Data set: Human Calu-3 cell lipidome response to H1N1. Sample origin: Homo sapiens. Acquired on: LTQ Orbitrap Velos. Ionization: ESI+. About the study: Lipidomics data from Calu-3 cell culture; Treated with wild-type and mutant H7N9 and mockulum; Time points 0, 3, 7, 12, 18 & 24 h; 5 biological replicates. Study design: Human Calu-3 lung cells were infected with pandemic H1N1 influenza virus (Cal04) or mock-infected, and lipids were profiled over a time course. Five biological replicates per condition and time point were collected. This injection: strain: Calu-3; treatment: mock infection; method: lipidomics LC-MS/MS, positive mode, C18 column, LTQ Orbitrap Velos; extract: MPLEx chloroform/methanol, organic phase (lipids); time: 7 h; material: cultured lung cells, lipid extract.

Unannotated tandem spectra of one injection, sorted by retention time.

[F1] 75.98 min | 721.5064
704.6547/116, 703.5878/220, 702.7762/90, 680.0353/46, 662.9683/57, 661.4958/141, 595.3298/41, 465.1995/41, 185.0662/100, 184.0131/1000

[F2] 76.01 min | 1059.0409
1050.4009/421, 1049.7063/463, 1041.4879/1000, 1040.8311/634, 1022.3961/956, 1021.1301/982, 1015.3595/376, 1011.9735/377, 896.8804/498, 462.1940/325

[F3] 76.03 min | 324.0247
307.1572/50, 306.2487/247, 305.3768/131, 282.1497/33, 268.2442/37, 264.9621/487, 264.0005/1000, 249.2398/32, 126.8843/28, 123.1660/34

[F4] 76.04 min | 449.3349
440.9543/98, 432.4110/256, 431.4066/1000, 413.3689/137, 391.2498/215, 389.2515/226, 308.2338/80, 291.2006/190, 290.1800/251, 141.1791/143

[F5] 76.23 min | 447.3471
430.4188/27, 429.4940/89, 405.0671/15, 389.2541/38, 387.2531/21, 307.2647/293, 289.1603/1000, 149.0462/49, 141.0936/561, 99.1272/87

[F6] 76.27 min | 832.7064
824.4835/27, 815.8281/149, 814.7032/185, 773.8121/29, 772.4148/40, 429.2436/34, 355.1435/121, 186.1149/61, 185.0763/190, 184.0645/1000

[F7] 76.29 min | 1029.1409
1020.2679/167, 1012.0802/1000, 1010.9934/941, 998.7540/265, 991.9153/215, 982.8859/160, 969.1373/293, 819.7789/170, 658.4850/165, 453.1101/136

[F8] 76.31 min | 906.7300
889.8077/246, 888.7567/647, 877.5371/167, 862.2750/126, 848.7524/186, 847.8574/506, 846.6284/171, 607.5839/114, 548.6425/113, 184.0518/1000

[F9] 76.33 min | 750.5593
733.5723/191, 732.8015/409, 732.1860/322, 691.9846/389, 689.7207/131, 390.2428/180, 387.4186/229, 364.3223/353, 185.0569/228, 183.9651/1000

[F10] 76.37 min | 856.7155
839.7777/17, 838.9980/40, 838.2628/18, 592.5559/12, 185.0667/12, 183.9892/1000

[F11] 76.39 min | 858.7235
841.7511/257, 840.9481/263, 839.8601/47, 827.9019/57, 824.2356/41, 798.7039/84, 602.3236/40, 185.9969/70, 184.9548/220, 183.9998/1000

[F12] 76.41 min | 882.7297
864.8224/143, 851.1912/37, 846.8613/54, 823.7672/50, 822.9561/41, 742.5022/36, 626.6959/36, 599.5499/43, 506.4497/36, 184.0096/1000

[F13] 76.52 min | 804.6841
796.4377/35, 787.7170/34, 786.7401/56, 780.9932/14, 755.9791/18, 744.8174/19, 663.6487/17, 621.6569/24, 185.0663/33, 184.0005/1000

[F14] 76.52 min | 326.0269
284.9994/16, 284.0156/13, 266.9892/1000, 266.0056/399, 248.9731/22, 233.1647/12, 224.9787/478, 223.9780/78, 222.9934/33, 207.9747/10

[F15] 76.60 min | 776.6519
759.3328/82, 758.4006/92, 744.6444/34, 741.9733/38, 740.8611/53, 591.5149/134, 590.5345/34, 538.5527/58, 185.0603/56, 184.0093/1000

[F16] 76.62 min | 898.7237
881.8396/913, 880.9752/409, 880.1705/301, 862.9987/188, 855.2450/137, 839.7601/149, 838.7719/127, 601.5870/222, 599.6473/158, 184.0248/1000

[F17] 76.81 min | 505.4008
496.8569/267, 488.4094/518, 487.4545/1000, 469.4866/80, 459.3738/110, 447.3303/389, 446.0819/95, 445.2209/331, 429.3349/116, 281.2265/78

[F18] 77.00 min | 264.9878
264.9866/476, 247.9718/39, 241.9874/28, 224.9784/148, 223.9779/455, 222.9763/1000, 221.9923/86, 207.9759/14, 206.9737/11, 205.9729/15

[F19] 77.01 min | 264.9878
248.1910/136, 247.2925/1000, 246.0354/101, 223.2616/139, 222.1682/62, 209.1636/89, 207.2406/135, 205.2267/169, 153.1320/69, 123.0568/71

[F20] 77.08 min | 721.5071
704.5615/121, 703.6362/311, 702.8152/72, 663.0702/75, 661.6013/138, 595.5422/43, 594.5221/83, 538.9619/61, 185.1262/104, 184.0339/1000

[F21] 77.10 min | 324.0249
307.2244/40, 306.2560/182, 305.3220/78, 296.1833/46, 288.1748/34, 282.1823/50, 279.2432/35, 265.0204/481, 263.9499/1000, 178.9602/35

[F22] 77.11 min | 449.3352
432.4230/215, 431.3505/1000, 406.0774/136, 391.2055/285, 390.1497/159, 389.2543/539, 365.0207/131, 291.2785/231, 290.2125/232, 141.1145/226

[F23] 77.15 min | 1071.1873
1053.3466/1000, 1052.5455/546, 1037.3417/569, 1026.4913/816, 1024.4530/775, 968.7559/479, 964.9526/800, 792.8043/488, 725.5688/581, 390.2151/673

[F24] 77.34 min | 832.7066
824.3881/43, 815.5264/120, 814.6295/213, 773.8923/43, 772.8660/69, 692.4373/44, 355.1301/94, 186.0547/106, 184.9705/162, 184.0671/1000

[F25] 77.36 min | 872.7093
855.6953/232, 854.8885/200, 854.1132/117, 814.4266/43, 813.7003/158, 812.5156/45, 687.5243/52, 599.5735/49, 575.6848/76, 183.9974/1000

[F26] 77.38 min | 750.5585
733.4834/140, 732.4084/618, 706.0870/74, 692.0343/551, 690.4734/107, 390.4137/165, 387.3780/113, 364.2819/251, 185.0480/150, 184.0595/1000

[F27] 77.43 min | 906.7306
889.8649/130, 888.2960/170, 878.0811/96, 847.7086/1000, 846.5623/216, 795.0261/161, 625.7572/111, 429.1389/175, 341.0620/124, 183.9779/615

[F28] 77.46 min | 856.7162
840.6904/11, 839.5614/10, 838.7546/36, 837.7329/19, 673.8129/10, 592.4799/20, 184.0088/1000

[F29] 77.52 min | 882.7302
865.5670/101, 864.3518/69, 837.7101/67, 824.3605/49, 823.6335/100, 822.6628/110, 770.7728/67, 625.6634/51, 599.5701/54, 184.0047/1000

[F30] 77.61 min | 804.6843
795.0789/14, 787.6370/49, 786.6573/47, 775.9436/16, 663.5770/19, 632.3651/12, 591.3343/15, 566.5574/21, 185.0053/37, 184.0060/1000

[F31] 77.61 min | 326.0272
284.9993/18, 284.0161/13, 266.9890/1000, 266.0053/392, 248.9733/24, 233.1647/11, 224.9785/478, 223.9779/86, 222.9935/36

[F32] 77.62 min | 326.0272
309.0237/30, 308.1550/107, 307.2686/66, 284.1396/20, 280.9252/19, 266.9321/381, 265.9437/1000, 264.9442/78, 234.1697/17, 233.1373/37

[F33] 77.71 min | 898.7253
889.6038/92, 882.2233/157, 881.5049/1000, 880.0814/154, 839.7639/167, 838.9536/121, 603.6583/71, 601.6289/142, 599.6249/239, 183.9978/730

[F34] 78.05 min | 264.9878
264.9867/438, 247.9718/29, 241.9873/18, 224.9785/214, 223.9779/544, 222.9763/1000, 221.9924/73, 207.9756/14, 207.0026/11, 205.9731/12

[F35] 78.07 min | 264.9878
247.2146/1000, 237.2672/144, 219.1337/176, 207.1127/109, 206.1392/102, 205.1967/130, 181.1335/176, 169.0259/102, 165.1604/84, 149.1811/97

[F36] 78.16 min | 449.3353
433.1856/107, 432.3241/219, 431.3427/1000, 407.2448/98, 405.1837/135, 391.0544/352, 390.1649/133, 389.2011/642, 291.1910/185, 290.1310/181

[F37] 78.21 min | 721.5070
291.2317/125, 247.2051/96, 219.0269/18, 209.1151/21, 186.0776/55, 185.0766/219, 184.0730/1000, 147.0801/31, 133.0857/163, 121.0650/49

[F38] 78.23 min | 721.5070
706.4963/22, 705.5598/1000, 704.5386/191, 676.4995/21, 664.3032/50, 662.5260/76, 537.5215/27, 335.2422/33, 184.0394/188, 175.1529/25

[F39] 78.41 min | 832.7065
815.7507/66, 814.7561/169, 792.6166/38, 772.6929/75, 577.1163/38, 355.0057/110, 281.0805/45, 185.9554/55, 185.0443/214, 184.0673/1000

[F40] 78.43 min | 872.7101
855.5601/251, 854.5250/189, 835.9188/53, 813.4806/119, 687.8713/41, 599.6648/56, 590.6013/47, 493.3981/43, 464.3795/67, 184.0081/1000

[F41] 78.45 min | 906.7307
889.8514/107, 888.9749/298, 862.4701/83, 847.7319/1000, 846.6627/291, 723.8895/80, 623.5487/71, 579.5577/69, 429.1505/117, 184.0879/644

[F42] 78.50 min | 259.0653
241.1815/1000, 231.0491/185, 217.1837/725, 213.2631/470, 203.2463/302, 199.1342/636, 189.0852/368, 187.1223/167, 177.1353/163, 175.0332/270

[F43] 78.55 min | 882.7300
864.6992/121, 863.9725/54, 850.8457/52, 823.7192/175, 822.6405/137, 625.7124/47, 616.4503/94, 614.4949/48, 599.5701/90, 183.9694/1000

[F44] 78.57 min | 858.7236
841.6055/236, 840.9381/45, 799.7301/53, 798.8046/79, 782.5114/29, 699.6727/32, 675.9751/36, 186.0396/81, 185.0780/205, 184.0518/1000

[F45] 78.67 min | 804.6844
787.6678/49, 786.5876/32, 761.8716/17, 745.8044/13, 744.5288/22, 716.6522/11, 621.7288/16, 591.3365/23, 184.9885/27, 183.9714/1000

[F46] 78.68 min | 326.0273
284.9997/18, 284.0157/15, 266.9890/1000, 266.0054/397, 248.9732/25, 233.1641/11, 224.9785/478, 223.9778/82, 222.9934/35

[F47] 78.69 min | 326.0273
309.1562/32, 308.1406/64, 307.2138/40, 290.1366/17, 267.9164/16, 266.9815/334, 265.9850/1000, 265.0092/89, 264.2892/20, 233.2212/19

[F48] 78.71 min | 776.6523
759.5844/102, 758.7726/58, 733.7468/32, 718.5309/27, 591.6373/59, 533.5066/24, 392.3451/54, 186.1007/33, 184.8846/43, 184.0235/1000

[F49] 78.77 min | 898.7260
890.1266/159, 881.7834/1000, 881.0376/259, 880.2607/162, 838.7622/274, 786.9440/111, 601.6811/148, 599.6520/263, 520.6110/178, 184.0481/691

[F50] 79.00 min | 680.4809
680.4859/1000, 663.4520/368, 662.4472/275, 654.0063/55, 644.5112/80, 624.4756/172, 622.1987/157, 620.3921/101, 608.4364/58, 583.5799/56

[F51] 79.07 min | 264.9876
264.9867/765, 247.9719/47, 241.9870/18, 224.9786/180, 223.9780/502, 222.9764/1000, 221.9925/79, 207.9759/11, 207.0029/26, 205.9730/11

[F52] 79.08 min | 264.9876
247.2692/1000, 246.2115/246, 219.2020/197, 206.0267/75, 205.1471/282, 203.9515/77, 195.1899/75, 183.1962/101, 181.0490/286, 163.1548/128

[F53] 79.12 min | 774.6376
757.7462/48, 756.6365/123, 731.5460/77, 730.3180/32, 726.1592/31, 714.4740/29, 637.4775/27, 633.6567/27, 510.4947/33, 184.0224/1000

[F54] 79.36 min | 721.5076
291.2312/124, 247.2055/83, 186.0777/83, 185.0766/233, 184.0730/1000, 177.1122/37, 165.0914/30, 147.0797/31, 133.0859/211, 121.0649/27

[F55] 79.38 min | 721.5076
705.5066/1000, 704.5341/60, 703.7493/41, 686.5233/29, 666.4392/27, 663.5979/63, 662.5076/35, 661.6823/37, 291.2386/29, 184.0962/126

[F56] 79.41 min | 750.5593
400.9964/107, 399.9954/42, 398.9945/42, 387.2896/38, 361.2747/14, 314.9036/13, 186.0778/64, 185.0766/207, 184.0730/1000, 124.9995/17

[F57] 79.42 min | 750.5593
733.6396/160, 732.7498/411, 731.9458/216, 692.0491/624, 690.2336/248, 591.5884/167, 390.3182/195, 364.1417/247, 185.1360/312, 183.9951/1000

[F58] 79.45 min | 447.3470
430.4335/74, 429.3392/95, 411.3611/28, 403.2541/23, 387.1933/41, 307.1700/250, 289.0938/1000, 149.1172/43, 141.1780/685, 85.1042/143

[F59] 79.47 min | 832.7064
815.5890/125, 814.7030/153, 773.5924/85, 706.6355/41, 503.1300/32, 429.0577/50, 355.0659/123, 186.0553/73, 185.0412/149, 183.9810/1000

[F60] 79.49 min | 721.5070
712.2609/126, 704.4916/65, 703.4098/283, 691.7479/62, 663.2704/142, 661.4020/312, 595.3263/90, 575.4593/68, 185.0863/89, 184.0952/1000

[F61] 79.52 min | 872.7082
855.9276/237, 855.0234/169, 853.9227/80, 829.2164/59, 813.6926/143, 799.1005/47, 599.6628/55, 565.6580/44, 464.4482/52, 184.0011/1000

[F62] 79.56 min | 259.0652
242.2683/258, 241.1374/1000, 240.2428/139, 230.2699/150, 217.2523/426, 213.2093/128, 203.2517/128, 199.1189/239, 175.1936/153, 156.9549/134

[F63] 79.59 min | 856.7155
838.9448/15, 838.2349/19, 797.5890/13, 796.6082/17, 772.7903/12, 673.6858/14, 592.5850/37, 183.9662/1000

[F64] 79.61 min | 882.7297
865.8041/113, 864.8905/192, 824.7219/68, 823.7693/226, 822.7678/90, 821.9603/54, 797.6998/62, 616.6010/52, 599.6737/66, 183.9595/1000

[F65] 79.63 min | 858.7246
858.7344/565, 850.1888/43, 841.5621/213, 840.6136/177, 814.9788/50, 800.8792/37, 675.6053/57, 186.1307/86, 184.9607/265, 184.0253/1000

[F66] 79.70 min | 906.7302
889.6212/76, 888.5309/82, 847.7714/1000, 846.7260/67, 821.4817/44, 723.6378/102, 625.5940/96, 606.5733/73, 429.1016/155, 183.9593/241

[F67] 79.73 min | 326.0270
309.2759/38, 308.3083/64, 307.3004/43, 282.1755/13, 281.3338/13, 268.2930/24, 267.0100/295, 266.0320/1000, 265.1335/88, 233.2968/12

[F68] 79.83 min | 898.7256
889.5979/143, 881.8640/1000, 881.0691/326, 880.1558/335, 839.7675/138, 838.7024/153, 836.8997/162, 601.6410/241, 599.6559/213, 184.0049/814

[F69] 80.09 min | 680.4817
671.2664/160, 663.4708/917, 662.5350/1000, 624.5270/689, 622.1809/250, 621.4688/184, 620.4069/406, 595.2109/275, 568.5476/180, 480.4673/146

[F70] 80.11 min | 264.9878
264.9868/764, 247.9719/43, 241.9873/16, 224.9786/182, 223.9780/516, 222.9764/1000, 221.9924/75, 207.9749/11, 207.0031/21, 205.9720/11

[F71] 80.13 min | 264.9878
248.1117/222, 247.2053/1000, 246.1386/129, 237.1615/167, 229.2066/140, 223.0536/140, 222.2121/150, 219.1435/219, 207.1281/199, 180.9335/147

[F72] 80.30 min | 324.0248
307.2342/91, 306.3336/123, 305.2589/232, 282.2076/47, 281.1516/113, 278.1987/64, 266.2718/50, 264.9829/507, 263.9509/1000, 165.0563/51

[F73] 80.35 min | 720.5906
703.6603/72, 702.7102/320, 701.8912/128, 684.4298/50, 678.2970/50, 663.3500/55, 662.4769/71, 660.2169/113, 594.5601/126, 183.9934/1000

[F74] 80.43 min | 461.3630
452.4066/228, 444.2861/398, 443.3813/1000, 403.2972/335, 402.2704/189, 401.1051/630, 307.2944/217, 303.2153/336, 289.2619/275, 141.0689/207

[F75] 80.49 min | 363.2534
346.3174/207, 345.2357/750, 321.1838/85, 307.1017/147, 305.0413/486, 303.0194/1000, 265.1840/133, 247.0257/731, 148.9563/148, 99.0980/318

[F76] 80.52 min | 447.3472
430.4181/27, 429.4653/80, 389.2784/63, 388.2740/26, 387.1118/36, 307.1563/371, 289.1083/1000, 287.7719/27, 149.0153/60, 141.0547/560

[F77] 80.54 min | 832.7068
815.7123/64, 814.8645/143, 804.1375/59, 796.1202/64, 774.5781/71, 773.4381/98, 745.6487/60, 706.6396/55, 184.9851/284, 183.9654/1000

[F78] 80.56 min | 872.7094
855.8680/317, 855.1096/198, 854.0022/72, 813.7920/128, 812.7980/115, 807.0278/50, 616.4177/61, 575.5495/113, 492.5949/155, 184.0156/1000

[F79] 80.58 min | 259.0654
242.0946/245, 240.9469/1000, 231.1921/163, 227.2415/137, 217.0801/265, 213.2700/174, 203.1311/215, 199.1858/347, 176.9795/100, 121.1199/106

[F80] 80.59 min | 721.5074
291.2295/49, 247.2058/113, 186.0773/62, 185.0766/226, 184.0732/1000, 165.0900/35, 147.0798/29, 133.0858/134, 125.0004/56, 121.0648/57

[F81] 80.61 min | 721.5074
713.1797/57, 705.5087/1000, 704.5599/208, 703.8965/49, 678.5649/34, 664.6870/49, 662.6282/86, 661.8811/68, 184.9976/34, 184.0585/102

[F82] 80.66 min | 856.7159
839.7655/15, 838.8462/21, 837.8910/12, 797.7084/22, 796.5856/33, 616.5273/18, 600.6050/16, 592.5532/38, 185.0607/14, 184.0028/1000

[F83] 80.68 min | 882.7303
873.2196/91, 865.2145/142, 864.3538/60, 860.9980/42, 823.7493/192, 822.7368/86, 618.3497/59, 616.6085/93, 599.5142/48, 184.0559/1000

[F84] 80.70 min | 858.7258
849.7845/38, 842.4235/44, 841.6019/189, 840.7131/203, 799.9799/79, 798.6379/84, 741.4242/41, 675.9139/36, 185.0477/220, 183.9948/1000

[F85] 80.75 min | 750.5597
732.4834/518, 731.7358/208, 707.6707/118, 691.9608/292, 690.5055/192, 689.5258/127, 665.0665/109, 364.3116/132, 185.0650/127, 183.9464/1000

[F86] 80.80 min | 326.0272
326.0238/197, 309.1561/36, 308.1850/69, 307.1994/41, 280.2035/15, 266.9543/302, 265.9476/1000, 264.9435/56, 233.2038/18

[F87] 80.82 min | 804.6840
787.3458/52, 746.6873/15, 745.6075/19, 744.8436/47, 650.5381/14, 621.6384/19, 591.5616/17, 566.5450/29, 184.9816/22, 183.9982/1000

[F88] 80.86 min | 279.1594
279.1617/1000, 262.1489/92, 244.0289/76, 237.0303/115, 235.0020/72, 233.2737/135, 222.1614/85, 219.0126/162, 215.1170/84, 167.0258/116

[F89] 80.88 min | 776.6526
767.9645/61, 766.2279/39, 759.4098/159, 758.4069/76, 733.5854/79, 716.6559/48, 701.3265/58, 635.5526/37, 591.4713/97, 184.0055/1000

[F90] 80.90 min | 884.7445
867.4408/387, 866.4858/287, 826.9066/84, 825.8621/115, 824.6322/187, 756.0234/58, 701.7396/150, 602.5790/88, 185.0334/78, 184.0124/1000

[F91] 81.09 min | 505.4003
496.8017/465, 488.2614/460, 487.3263/1000, 469.3141/158, 462.3478/130, 459.3369/85, 447.1769/478, 446.2849/148, 445.2039/618, 417.3142/80

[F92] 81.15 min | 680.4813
663.5563/739, 662.3945/1000, 624.5302/307, 623.7759/181, 622.6414/259, 621.8968/288, 620.2869/528, 603.3865/81, 602.1181/85, 584.2848/95

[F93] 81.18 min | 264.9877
264.9868/796, 247.9717/47, 241.9874/15, 224.9787/184, 223.9780/533, 222.9764/1000, 221.9924/81, 207.9768/10, 207.0031/17, 205.9728/11

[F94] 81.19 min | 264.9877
247.1984/1000, 229.1216/152, 223.1332/214, 219.1295/137, 207.0657/137, 205.1397/226, 182.8532/127, 181.1097/98, 177.1925/105, 149.0200/170

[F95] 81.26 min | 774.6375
757.8066/64, 756.6779/106, 751.9994/24, 731.5305/65, 714.4807/41, 546.6633/23, 490.4567/36, 339.1527/25, 184.9622/23, 183.9863/1000

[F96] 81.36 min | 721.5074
704.6936/106, 703.6012/181, 702.8531/337, 661.3947/438, 660.7690/98, 658.1875/97, 594.6811/133, 583.1195/93, 533.5393/134, 183.9960/1000

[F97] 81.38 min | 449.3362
432.3478/435, 431.3103/1000, 413.4828/140, 406.9805/168, 391.1320/544, 390.0058/143, 389.1170/768, 309.3148/156, 291.1846/209, 290.1910/212

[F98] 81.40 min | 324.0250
315.3630/39, 307.2188/37, 306.2708/243, 305.3326/159, 278.1958/73, 265.9994/135, 264.9231/474, 263.9753/1000, 249.2946/46, 209.2076/37

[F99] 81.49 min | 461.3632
444.3143/398, 443.3488/1000, 405.2590/180, 403.1661/483, 401.1934/526, 399.4784/176, 321.1506/143, 303.1505/340, 289.1180/399, 141.1801/239

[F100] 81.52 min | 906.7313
889.8438/62, 889.0663/69, 888.3660/48, 848.4332/45, 847.6586/1000, 723.8246/54, 625.6368/57, 429.0443/85, 355.2327/46, 184.0337/117

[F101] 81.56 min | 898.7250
881.7344/1000, 880.4800/349, 863.2820/82, 840.8132/123, 839.7100/229, 838.5973/180, 715.8645/85, 601.5347/179, 599.6542/193, 184.0416/541

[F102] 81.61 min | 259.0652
259.0692/1000, 242.1680/160, 241.1912/589, 217.0994/245, 213.1056/137, 201.0923/167, 199.1387/143, 175.1636/85, 159.1689/87, 90.0688/85

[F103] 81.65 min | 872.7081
855.8060/324, 855.1199/312, 854.0543/90, 830.6869/80, 813.6906/317, 812.6525/109, 599.7059/89, 492.4812/127, 490.4149/85, 184.0008/1000

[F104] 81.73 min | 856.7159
856.7118/195, 839.7938/17, 838.9294/32, 838.1633/36, 797.7900/22, 796.5815/13, 673.6182/15, 592.8019/18, 574.2606/12, 183.9991/1000

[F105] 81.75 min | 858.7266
841.6353/95, 840.6381/212, 800.2391/26, 798.7499/57, 772.8280/29, 740.1857/26, 717.7812/26, 576.3125/28, 184.9662/129, 183.9873/1000

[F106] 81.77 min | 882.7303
865.0656/56, 864.3350/138, 823.8088/417, 822.4713/127, 797.6564/46, 795.5809/51, 699.8221/63, 599.8287/56, 504.4556/49, 184.0869/1000

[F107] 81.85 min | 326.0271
285.0001/19, 284.0166/14, 266.9891/1000, 266.0055/414, 248.9733/22, 224.9786/320, 223.9780/66, 222.9935/31, 207.9744/10

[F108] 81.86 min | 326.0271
309.1794/25, 308.1563/70, 307.1400/48, 284.3156/21, 282.2648/14, 267.9573/24, 266.9449/326, 265.9637/1000, 265.0256/70, 233.2773/18

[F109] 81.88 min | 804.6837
787.6219/45, 786.6278/34, 772.6093/23, 745.6798/28, 744.4856/31, 692.7797/16, 591.3942/66, 566.6270/35, 185.1039/14, 184.0226/1000

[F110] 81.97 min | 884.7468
876.0203/50, 867.7864/147, 866.9252/170, 853.7657/60, 827.0203/159, 825.7356/95, 824.8004/149, 799.7811/145, 797.6390/54, 184.0058/1000

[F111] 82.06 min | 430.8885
413.4079/27, 412.7634/17, 371.1549/13, 370.2827/14, 343.1386/13, 320.8993/1000, 319.8633/11, 318.8646/488, 210.9165/54, 208.9203/97

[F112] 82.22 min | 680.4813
671.6229/264, 663.4719/773, 662.3639/1000, 652.6357/204, 638.3964/208, 624.5877/681, 622.3110/386, 621.0826/149, 620.2684/146, 384.2746/135

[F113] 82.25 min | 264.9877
264.9868/771, 247.9718/45, 241.9881/18, 224.9787/152, 223.9780/475, 222.9764/1000, 221.9924/87, 207.9747/11, 207.0026/18, 205.9721/14

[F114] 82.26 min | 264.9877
247.2113/1000, 246.2492/208, 221.2437/80, 220.1940/106, 207.1098/242, 206.1445/123, 205.0817/97, 204.1034/64, 181.1919/136, 139.1501/78

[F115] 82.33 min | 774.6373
757.7112/27, 756.6475/98, 731.5991/80, 714.5549/91, 712.5717/26, 700.4733/21, 686.7316/24, 651.5997/25, 185.0960/47, 184.0345/1000

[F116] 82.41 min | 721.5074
704.4061/154, 703.5240/203, 702.7833/84, 662.9236/90, 661.5874/293, 660.9049/95, 595.5237/82, 537.5798/67, 185.0515/75, 184.0170/1000

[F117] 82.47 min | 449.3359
432.2685/427, 431.3369/1000, 413.2926/200, 407.2603/183, 405.2527/130, 391.1909/473, 390.1277/236, 389.1023/584, 291.1995/219, 290.1724/253

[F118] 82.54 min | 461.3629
459.1890/141, 223.9780/541, 222.9759/1000, 206.9642/83, 205.9670/91, 179.0256/151, 162.0103/96, 149.0230/665, 135.0801/95, 109.1016/87
